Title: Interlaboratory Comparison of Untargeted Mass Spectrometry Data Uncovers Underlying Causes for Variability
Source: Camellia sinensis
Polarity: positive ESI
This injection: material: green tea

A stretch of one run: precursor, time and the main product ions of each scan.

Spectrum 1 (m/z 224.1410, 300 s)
[58.067,4]
[60.081,3]
[79.054,5]
[91.054,3]
[93.071,35]
[94.075,2]
[95.053,2]
[97.969,11]
[99.969,2]
[101.951,26]
[109.101,1]
[119.051,5]
[120.060,2]
[121.066,22]
[122.066,1]
[122.074,1]
[137.965,1]
[138.971,2]
[139.976,1]
[141.932,2]
[142.905,1]
[142.948,2]
[142.973,1]
[165.055,100]
[166.053,4]
[166.064,3]
[167.064,2]
[182.960,2]

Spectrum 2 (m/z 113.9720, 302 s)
[59.073,51]
[64.014,33]
[73.002,35]
[77.038,100]
[89.931,20]
[91.001,25]
[91.054,100]

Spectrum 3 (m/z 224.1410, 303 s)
[58.067,2]
[60.082,3]
[77.037,2]
[79.054,8]
[79.062,2]
[91.055,4]
[93.070,35]
[94.073,4]
[95.083,1]
[97.969,6]
[99.969,3]
[101.950,24]
[109.101,1]
[111.077,2]
[119.049,2]
[121.065,40]
[122.069,3]
[137.966,6]
[138.971,2]
[141.962,5]
[142.978,4]
[147.039,1]
[165.055,100]
[166.059,10]
[167.059,4]
[167.139,1]
[171.115,2]
[207.043,2]

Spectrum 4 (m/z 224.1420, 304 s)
[58.064,4]
[60.082,3]
[77.037,3]
[79.054,12]
[93.070,30]
[94.073,2]
[97.950,3]
[97.969,7]
[99.081,2]
[99.973,2]
[101.951,17]
[119.049,7]
[121.067,27]
[122.068,4]
[137.965,2]
[138.974,2]
[140.938,2]
[141.940,2]
[141.960,3]
[142.941,2]
[142.974,4]
[165.055,100]
[166.061,12]
[167.056,1]
[167.098,3]
[171.107,2]
[182.962,3]
[220.196,2]

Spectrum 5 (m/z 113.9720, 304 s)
[50.898,17]
[58.066,100]
[59.071,57]
[73.000,11]
[74.097,33]
[74.939,12]
[77.040,72]
[98.984,30]

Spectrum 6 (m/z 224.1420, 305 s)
[58.064,3]
[60.081,2]
[60.087,2]
[79.055,8]
[80.060,2]
[91.053,3]
[93.070,37]
[94.073,3]
[95.088,2]
[97.971,6]
[99.968,2]
[101.950,23]
[103.056,2]
[119.051,5]
[120.056,1]
[121.029,1]
[121.066,29]
[122.069,2]
[137.965,1]
[138.971,2]
[141.937,1]
[141.957,4]
[142.974,5]
[145.014,1]
[165.055,100]
[166.059,9]
[182.961,3]
[197.060,2]

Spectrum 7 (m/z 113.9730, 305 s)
[58.066,8]
[59.072,19]
[65.044,24]
[72.085,11]
[77.039,100]
[79.052,16]
[97.042,12]

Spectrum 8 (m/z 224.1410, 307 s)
[58.064,3]
[60.081,6]
[77.041,2]
[79.054,5]
[80.057,1]
[93.070,25]
[94.074,2]
[95.088,1]
[97.943,1]
[97.969,9]
[99.970,2]
[101.952,20]
[119.045,2]
[121.065,34]
[122.070,2]
[137.962,2]
[141.941,2]
[142.977,5]
[163.156,2]
[165.056,100]
[166.057,8]
[182.962,2]
[199.143,1]
[207.109,2]
[208.158,1]

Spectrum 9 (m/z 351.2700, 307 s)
[85.019,6]
[93.070,8]
[107.086,8]
[119.087,9]
[121.101,7]
[133.102,10]
[135.120,11]
[145.102,5]
[147.118,20]
[149.133,13]
[161.136,20]
[162.138,6]
[171.118,8]
[173.132,9]
[175.141,6]
[175.154,10]
[185.132,9]
[199.141,11]
[200.128,6]
[241.197,32]
[242.200,12]
[259.205,100]
[260.211,11]
[269.020,6]
[277.188,5]
[333.246,10]
[335.189,5]
[337.137,5]

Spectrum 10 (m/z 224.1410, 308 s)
[58.066,4]
[60.081,2]
[79.055,7]
[91.059,2]
[93.071,34]
[94.077,2]
[97.969,5]
[99.973,1]
[101.950,33]
[119.048,5]
[121.065,26]
[122.069,3]
[137.965,1]
[138.969,3]
[141.937,2]
[141.958,2]
[142.978,3]
[165.055,100]
[166.058,10]
[167.071,1]
[173.084,1]
[182.964,3]
[183.097,1]
[205.154,2]

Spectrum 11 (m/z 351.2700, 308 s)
[95.088,9]
[105.069,6]
[109.101,5]
[119.082,13]
[121.100,8]
[133.100,10]
[135.117,17]
[147.117,15]
[149.133,12]
[157.102,5]
[159.117,5]
[161.129,14]
[163.143,8]
[171.120,9]
[175.149,8]
[193.089,5]
[203.146,5]
[213.162,8]
[231.208,5]
[241.194,35]
[242.200,5]
[259.207,100]
[260.206,20]
[277.221,6]
[284.108,6]
[285.108,6]
[306.121,8]
[337.133,17]

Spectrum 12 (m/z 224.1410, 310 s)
[58.065,3]
[77.043,1]
[79.054,5]
[91.053,3]
[93.071,32]
[94.074,2]
[97.969,7]
[99.970,3]
[101.950,26]
[119.050,3]
[120.112,3]
[121.065,30]
[122.069,4]
[137.965,2]
[138.130,2]
[138.962,1]
[138.973,3]
[139.054,1]
[141.935,4]
[141.953,2]
[141.964,2]
[142.978,5]
[165.055,100]
[166.059,12]
[169.122,1]
[182.128,1]
[182.967,1]
[187.130,17]

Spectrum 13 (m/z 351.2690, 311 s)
[133.102,12]
[135.117,13]
[137.061,39]
[147.117,15]
[149.131,11]
[151.076,31]
[159.118,14]
[161.133,25]
[177.089,10]
[189.088,12]
[201.092,26]
[231.105,11]
[231.210,14]
[241.195,20]
[242.202,10]
[259.204,100]
[260.210,14]
[270.088,12]
[284.095,17]
[284.108,40]
[285.110,52]
[297.113,12]
[305.118,41]
[306.126,47]
[310.122,19]
[322.122,29]
[325.145,24]
[337.145,75]

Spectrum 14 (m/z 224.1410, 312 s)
[58.064,3]
[79.054,7]
[93.070,33]
[94.075,3]
[95.084,2]
[97.968,4]
[98.963,2]
[99.970,2]
[101.951,28]
[119.047,4]
[121.065,24]
[136.124,2]
[137.965,3]
[138.970,3]
[139.073,3]
[141.935,3]
[142.977,4]
[144.139,2]
[165.056,100]
[165.138,2]
[166.059,10]
[169.121,6]
[176.080,3]
[182.129,10]
[182.959,2]
[186.131,9]
[187.132,99]
[205.141,3]

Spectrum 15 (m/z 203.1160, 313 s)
[83.086,32]
[84.961,55]
[95.084,46]
[97.954,13]
[113.964,21]
[115.964,30]
[120.972,21]
[121.044,100]
[121.961,23]
[122.967,79]
[123.960,14]
[124.047,34]
[124.953,17]
[135.084,14]
[145.101,22]
[149.102,14]
[154.088,16]
[157.076,17]
[159.117,16]
[161.095,17]
[162.054,14]
[163.990,15]
[165.989,18]
[173.071,14]
[175.146,18]
[177.055,18]
[186.083,14]
[187.151,17]

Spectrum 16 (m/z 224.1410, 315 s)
[58.067,3]
[60.079,2]
[79.055,12]
[91.057,2]
[93.071,30]
[94.074,2]
[97.968,4]
[101.949,27]
[119.050,5]
[120.053,2]
[121.065,26]
[122.070,4]
[135.120,2]
[137.966,3]
[138.970,3]
[141.936,4]
[141.961,4]
[142.974,3]
[143.962,2]
[158.097,2]
[165.056,100]
[166.059,13]
[167.097,2]
[179.134,1]
[182.964,3]
[183.090,2]
[184.092,2]
[187.134,4]

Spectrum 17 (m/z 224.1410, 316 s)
[58.066,3]
[60.081,5]
[79.053,12]
[91.054,2]
[92.059,2]
[93.070,30]
[94.075,2]
[97.957,2]
[97.969,9]
[98.960,1]
[99.968,2]
[101.951,46]
[107.084,2]
[119.047,4]
[121.066,28]
[122.072,2]
[125.063,2]
[131.087,2]
[137.967,5]
[141.935,4]
[141.956,3]
[142.977,5]
[147.044,3]
[165.056,100]
[166.060,9]
[182.961,5]
[187.131,5]
[207.026,2]

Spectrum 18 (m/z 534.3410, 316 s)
[104.108,32]
[105.102,1]
[182.053,2]
[184.074,51]
[184.184,1]
[185.081,2]
[245.141,2]
[251.091,1]
[258.103,2]
[289.070,1]
[291.200,1]
[309.162,1]
[333.247,1]
[363.143,2]
[381.149,1]
[396.652,1]
[420.203,1]
[438.208,2]
[455.159,1]
[456.309,1]
[463.293,3]
[498.294,15]
[499.266,1]
[499.310,4]
[503.174,1]
[516.309,100]
[517.310,39]
[518.312,8]

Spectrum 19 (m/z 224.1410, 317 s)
[58.066,4]
[60.080,5]
[77.037,2]
[79.055,5]
[91.056,4]
[93.071,41]
[94.072,3]
[95.088,1]
[97.970,7]
[99.971,2]
[101.028,1]
[101.952,30]
[119.049,6]
[121.065,28]
[125.073,1]
[137.964,2]
[138.969,2]
[142.980,2]
[146.071,2]
[147.118,1]
[165.055,100]
[166.058,13]
[175.150,2]
[180.082,1]
[182.963,3]
[186.133,2]
[207.035,1]
[207.139,2]

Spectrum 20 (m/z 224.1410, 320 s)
[58.065,3]
[77.035,3]
[79.055,8]
[91.057,2]
[93.070,30]
[97.967,3]
[99.968,2]
[101.950,23]
[107.089,2]
[119.048,7]
[121.066,32]
[122.064,3]
[125.107,2]
[137.961,2]
[138.971,2]
[141.958,3]
[142.960,1]
[142.975,6]
[144.975,2]
[153.056,2]
[165.056,100]
[166.056,17]
[175.152,2]
[179.126,1]
[182.961,3]
[184.099,1]
[193.158,2]
[211.164,2]

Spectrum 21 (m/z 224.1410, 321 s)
[58.068,2]
[60.081,3]
[79.054,7]
[91.054,3]
[93.070,26]
[94.072,2]
[97.969,5]
[99.968,3]
[101.951,25]
[119.051,5]
[120.055,1]
[121.063,20]
[122.069,3]
[129.038,2]
[137.966,4]
[138.977,2]
[139.009,1]
[141.940,3]
[141.955,2]
[142.978,2]
[156.985,1]
[165.055,100]
[165.106,2]
[166.059,9]
[182.964,2]
[183.082,1]
[183.960,1]
[209.151,3]

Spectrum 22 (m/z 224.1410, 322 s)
[58.064,2]
[60.081,3]
[79.055,12]
[83.088,2]
[93.071,27]
[94.072,4]
[95.085,2]
[97.101,2]
[97.967,6]
[101.950,34]
[109.104,3]
[119.049,2]
[121.065,22]
[122.069,3]
[137.965,3]
[138.977,2]
[141.938,2]
[141.953,2]
[141.964,2]
[142.978,8]
[164.954,2]
[164.986,2]
[165.055,100]
[166.047,6]
[166.059,5]
[193.120,2]
[207.033,5]
[210.088,3]

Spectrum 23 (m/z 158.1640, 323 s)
[56.963,2]
[57.070,5]
[76.932,2]
[86.006,4]
[102.092,100]
[103.095,5]
[116.107,5]
[117.959,9]
[140.040,3]
[143.081,3]

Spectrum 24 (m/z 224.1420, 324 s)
[58.064,4]
[60.084,2]
[79.055,6]
[93.070,37]
[94.072,4]
[95.087,2]
[97.970,4]
[99.975,2]
[101.950,33]
[119.050,5]
[121.066,28]
[122.067,4]
[137.966,5]
[138.976,3]
[141.936,3]
[141.961,2]
[142.975,4]
[165.055,100]
[165.139,2]
[166.054,6]
[166.063,3]
[167.057,4]
[182.961,2]
[191.001,4]
[192.984,4]
[207.032,24]
[208.032,8]
[209.029,4]

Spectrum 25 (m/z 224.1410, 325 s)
[58.067,2]
[60.085,3]
[77.037,2]
[79.053,6]
[93.071,36]
[94.073,3]
[94.081,2]
[95.087,2]
[97.972,3]
[101.951,23]
[103.947,1]
[119.052,1]
[120.054,2]
[121.064,27]
[122.070,6]
[125.074,1]
[137.964,3]
[141.096,1]
[141.939,2]
[141.958,2]
[142.975,1]
[154.052,2]
[165.056,100]
[166.057,10]
[167.037,1]
[182.962,3]
[192.980,1]
[207.036,8]

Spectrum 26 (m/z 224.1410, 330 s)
[58.062,2]
[60.081,3]
[77.037,2]
[79.055,14]
[91.057,2]
[93.071,37]
[94.074,4]
[97.970,2]
[99.970,3]
[100.114,7]
[101.950,21]
[103.052,1]
[119.050,6]
[121.065,36]
[122.067,3]
[137.966,3]
[138.966,1]
[140.153,1]
[141.935,3]
[142.977,4]
[143.120,2]
[153.091,1]
[165.056,100]
[165.084,1]
[166.060,15]
[167.065,2]
[182.958,2]
[189.125,1]

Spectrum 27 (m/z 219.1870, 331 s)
[58.065,4]
[92.050,4]
[101.952,5]
[107.086,5]
[119.051,15]
[119.087,6]
[121.099,5]
[133.100,3]
[135.046,6]
[136.928,8]
[136.936,7]
[157.096,4]
[161.101,4]
[161.133,3]
[163.042,7]
[175.145,8]
[178.122,11]
[203.143,100]
[204.142,11]
[204.157,4]
[207.030,3]

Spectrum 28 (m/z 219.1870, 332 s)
[58.064,5]
[92.051,4]
[93.072,5]
[118.924,4]
[119.048,9]
[121.103,7]
[131.085,5]
[135.119,4]
[136.930,21]
[163.040,14]
[175.148,8]
[178.124,14]
[203.144,100]
[204.150,19]
[205.133,4]

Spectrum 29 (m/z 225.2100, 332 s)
[61.040,3]
[83.086,12]
[93.070,4]
[100.113,100]
[101.116,7]
[101.951,4]
[121.066,3]
[143.119,26]
[165.056,11]
[166.059,2]

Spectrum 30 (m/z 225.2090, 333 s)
[61.040,3]
[83.086,12]
[93.071,3]
[100.113,100]
[101.115,6]
[101.950,4]
[121.065,3]
[143.119,33]
[144.122,3]
[165.055,9]

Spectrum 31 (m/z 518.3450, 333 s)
[88.038,3]
[95.089,2]
[104.107,70]
[105.105,3]
[105.112,7]
[124.996,2]
[135.125,2]
[144.093,2]
[147.070,2]
[158.109,2]
[159.118,2]
[177.129,3]
[184.073,100]
[185.077,20]
[186.085,3]
[189.125,2]
[201.131,3]
[203.146,3]
[290.774,5]
[306.198,2]
[350.246,3]
[369.922,5]
[377.194,2]
[459.180,3]
[500.307,21]
[500.329,8]
[501.319,9]
[503.252,3]

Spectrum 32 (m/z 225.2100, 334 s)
[83.087,15]
[93.069,10]
[93.076,3]
[100.113,100]
[101.116,8]
[101.949,14]
[119.045,3]
[121.065,13]
[143.119,34]
[165.055,33]
[166.059,6]

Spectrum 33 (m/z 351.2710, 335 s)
[79.054,5]
[81.070,7]
[93.071,8]
[95.086,5]
[105.072,6]
[107.086,6]
[119.086,8]
[121.103,9]
[131.085,4]
[133.103,15]
[135.117,16]
[145.101,5]
[147.118,24]
[149.133,13]
[159.117,13]
[161.133,28]
[163.150,7]
[171.118,5]
[173.133,7]
[175.151,12]
[185.132,6]
[217.197,4]
[231.211,6]
[241.194,28]
[259.207,100]
[260.207,21]
[261.216,5]
[277.215,8]

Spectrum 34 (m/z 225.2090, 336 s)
[58.067,5]
[60.080,5]
[79.053,4]
[83.088,9]
[91.054,3]
[93.070,44]
[94.077,5]
[99.974,3]
[100.113,100]
[101.109,3]
[101.119,3]
[101.951,23]
[109.103,4]
[119.051,5]
[121.066,23]
[122.069,4]
[142.977,3]
[143.118,32]
[144.123,3]
[165.055,82]
[165.081,4]
[166.057,19]
[172.080,3]
[175.146,3]
[208.138,4]

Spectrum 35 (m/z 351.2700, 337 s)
[95.088,4]
[105.070,5]
[109.100,4]
[119.087,7]
[121.101,11]
[131.086,5]
[133.102,12]
[135.117,12]
[145.103,5]
[147.118,25]
[149.134,12]
[157.102,5]
[159.115,7]
[161.133,19]
[163.146,8]
[171.118,5]
[173.132,7]
[175.150,15]
[185.133,7]
[199.148,4]
[231.211,8]
[241.196,34]
[242.197,7]
[259.206,100]
[260.205,9]
[260.216,7]
[277.216,6]
[333.240,5]

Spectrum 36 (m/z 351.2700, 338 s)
[81.070,4]
[93.070,5]
[95.087,4]
[105.068,5]
[107.086,6]
[119.086,10]
[121.102,10]
[131.085,3]
[133.102,11]
[135.117,12]
[145.102,9]
[147.118,24]
[149.133,12]
[159.117,8]
[161.133,26]
[162.135,4]
[163.149,4]
[171.118,8]
[173.133,6]
[175.148,10]
[185.133,6]
[199.150,4]
[231.211,6]
[241.195,27]
[242.201,5]
[259.205,100]
[260.208,17]
[277.215,4]

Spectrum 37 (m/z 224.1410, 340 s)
[58.067,2]
[60.082,3]
[79.047,2]
[79.055,7]
[83.085,5]
[93.071,36]
[94.079,2]
[97.969,4]
[98.974,1]
[99.972,3]
[100.113,24]
[101.114,1]
[101.950,24]
[119.050,6]
[121.066,32]
[122.068,2]
[137.962,2]
[138.973,2]
[141.936,2]
[141.959,2]
[142.062,1]
[142.976,3]
[143.118,5]
[146.998,1]
[165.055,100]
[166.058,10]
[182.965,3]
[210.136,1]

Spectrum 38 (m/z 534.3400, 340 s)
[104.107,85]
[105.109,4]
[107.087,2]
[159.082,1]
[184.042,2]
[184.074,100]
[185.073,3]
[245.141,2]
[258.113,2]
[270.193,1]
[289.177,2]
[290.176,2]
[340.962,2]
[351.255,3]
[405.223,2]
[421.344,1]
[437.339,4]
[443.164,2]
[451.180,2]
[500.307,2]
[501.325,2]
[516.158,2]
[516.308,15]
[517.312,3]
[517.345,2]
[518.324,42]
[519.323,11]
[530.655,2]

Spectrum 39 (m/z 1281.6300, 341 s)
[163.058,13]
[195.135,6]
[209.130,6]
[329.708,7]
[343.064,8]
[425.139,6]
[435.305,16]
[437.358,9]
[531.234,7]
[556.405,8]
[567.065,6]
[625.116,14]
[625.158,100]
[626.154,11]
[640.781,9]
[651.804,7]
[677.316,6]
[679.399,23]
[679.433,45]
[680.425,16]
[779.486,10]
[1122.775,8]
[1148.875,6]

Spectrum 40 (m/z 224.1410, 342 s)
[58.068,1]
[60.081,2]
[77.038,1]
[79.055,5]
[83.086,3]
[86.098,1]
[91.057,2]
[93.071,31]
[94.076,2]
[97.969,2]
[99.968,2]
[100.112,12]
[101.950,22]
[119.050,5]
[121.065,28]
[122.070,5]
[124.076,1]
[131.089,1]
[137.963,4]
[141.937,2]
[142.979,2]
[143.118,4]
[144.113,1]
[163.152,1]
[165.055,100]
[165.090,1]
[166.061,7]
[182.967,2]

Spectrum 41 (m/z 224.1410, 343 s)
[58.066,2]
[60.080,3]
[71.952,1]
[79.056,6]
[83.088,1]
[91.057,2]
[93.070,25]
[94.076,4]
[97.967,3]
[99.971,4]
[100.112,17]
[101.117,2]
[101.951,29]
[109.100,1]
[119.049,2]
[121.066,22]
[122.068,3]
[130.044,1]
[131.087,1]
[137.960,1]
[138.973,1]
[141.955,3]
[142.975,6]
[143.122,5]
[143.957,3]
[165.056,100]
[166.058,15]
[184.102,2]

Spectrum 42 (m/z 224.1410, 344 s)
[58.065,2]
[60.082,2]
[61.040,2]
[79.056,8]
[83.084,3]
[91.055,2]
[93.070,36]
[94.074,4]
[95.084,4]
[97.970,6]
[98.962,2]
[100.114,16]
[101.950,26]
[119.049,6]
[121.065,30]
[122.070,2]
[137.965,3]
[138.974,2]
[141.937,2]
[142.973,3]
[143.120,8]
[145.956,3]
[165.055,100]
[165.081,2]
[166.059,11]
[182.937,2]
[182.957,2]
[212.019,2]

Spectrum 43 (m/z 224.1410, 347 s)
[58.064,5]
[67.057,2]
[77.038,1]
[79.053,6]
[83.090,2]
[91.053,2]
[93.070,37]
[94.076,4]
[97.966,2]
[99.971,3]
[100.115,11]
[101.951,6]
[109.103,3]
[119.049,5]
[121.065,28]
[121.146,1]
[122.069,4]
[125.091,2]
[137.964,1]
[138.971,1]
[143.119,4]
[149.021,1]
[165.055,100]
[166.058,7]
[167.145,1]
[169.122,2]
[182.959,2]
[209.152,4]

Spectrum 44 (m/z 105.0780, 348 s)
[65.023,5]
[77.038,46]
[79.055,100]
[103.056,46]

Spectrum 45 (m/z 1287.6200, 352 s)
[389.311,4]
[420.331,5]
[437.345,10]
[537.400,7]
[597.396,6]
[597.421,5]
[625.158,100]
[626.149,10]
[626.184,10]
[685.405,30]
[686.389,11]
[982.120,4]

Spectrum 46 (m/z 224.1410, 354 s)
[58.066,5]
[59.071,2]
[60.081,3]
[79.055,8]
[91.053,2]
[93.071,37]
[94.074,5]
[97.970,3]
[99.973,2]
[100.112,15]
[101.950,22]
[119.050,2]
[121.065,39]
[122.069,4]
[137.967,6]
[138.964,2]
[138.979,2]
[139.975,2]
[141.962,2]
[142.978,2]
[143.082,2]
[143.116,7]
[143.123,4]
[145.041,2]
[151.070,2]
[157.094,2]
[165.056,100]
[166.055,8]

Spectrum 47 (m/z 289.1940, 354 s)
[55.017,27]
[109.105,18]
[113.050,21]
[117.069,21]
[121.099,32]
[122.066,19]
[123.046,25]
[131.077,42]
[133.064,19]
[139.040,77]
[147.054,25]
[147.076,19]
[147.118,22]
[149.096,37]
[159.080,74]
[163.112,22]
[165.057,25]
[189.127,42]
[207.059,38]
[223.131,21]
[233.149,82]
[234.160,22]
[249.051,100]
[251.236,20]
[270.219,21]
[271.146,28]
[271.173,25]
[275.201,42]

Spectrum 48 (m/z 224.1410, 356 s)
[58.064,2]
[60.081,2]
[79.056,5]
[91.057,4]
[93.071,32]
[95.086,1]
[97.969,3]
[99.970,4]
[100.112,10]
[101.950,28]
[103.052,1]
[119.051,5]
[120.047,2]
[121.066,33]
[121.100,1]
[137.961,2]
[138.971,4]
[141.945,3]
[141.961,2]
[142.979,4]
[143.118,3]
[143.959,2]
[165.055,100]
[166.058,12]
[167.060,2]
[173.025,1]
[184.094,1]
[221.079,2]

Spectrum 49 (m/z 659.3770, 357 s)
[191.183,6]
[201.164,7]
[207.098,17]
[253.140,7]
[269.131,12]
[270.144,7]
[283.149,100]
[284.156,24]
[289.174,5]
[313.164,11]
[315.178,15]
[345.189,11]
[359.032,5]
[359.202,14]
[402.264,6]
[420.348,11]
[439.378,8]
[453.345,10]
[475.214,7]
[479.727,6]
[497.072,7]
[499.091,6]
[537.127,24]
[538.125,6]
[551.280,8]
[594.892,6]
[599.321,6]
[625.159,6]

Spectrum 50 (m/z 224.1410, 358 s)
[58.065,2]
[77.039,3]
[79.054,4]
[80.057,2]
[91.052,4]
[93.071,31]
[94.076,4]
[94.994,1]
[95.088,2]
[97.968,2]
[100.111,8]
[101.950,26]
[119.041,2]
[119.052,7]
[121.064,30]
[122.071,2]
[137.961,1]
[141.938,2]
[142.979,4]
[156.012,1]
[157.072,1]
[165.055,100]
[166.059,11]
[167.066,1]
[179.122,2]
[182.964,2]
[182.973,2]
[205.102,1]

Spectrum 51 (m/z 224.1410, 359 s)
[58.067,6]
[60.082,4]
[71.947,2]
[79.056,7]
[83.082,2]
[91.048,1]
[91.057,6]
[93.070,39]
[94.012,2]
[94.074,6]
[97.105,1]
[97.972,3]
[100.113,12]
[101.950,27]
[119.050,8]
[121.065,42]
[122.071,5]
[137.960,2]
[141.934,3]
[142.978,6]
[143.119,3]
[143.959,1]
[147.046,2]
[165.055,100]
[165.081,2]
[166.059,10]
[167.060,2]
[198.186,2]
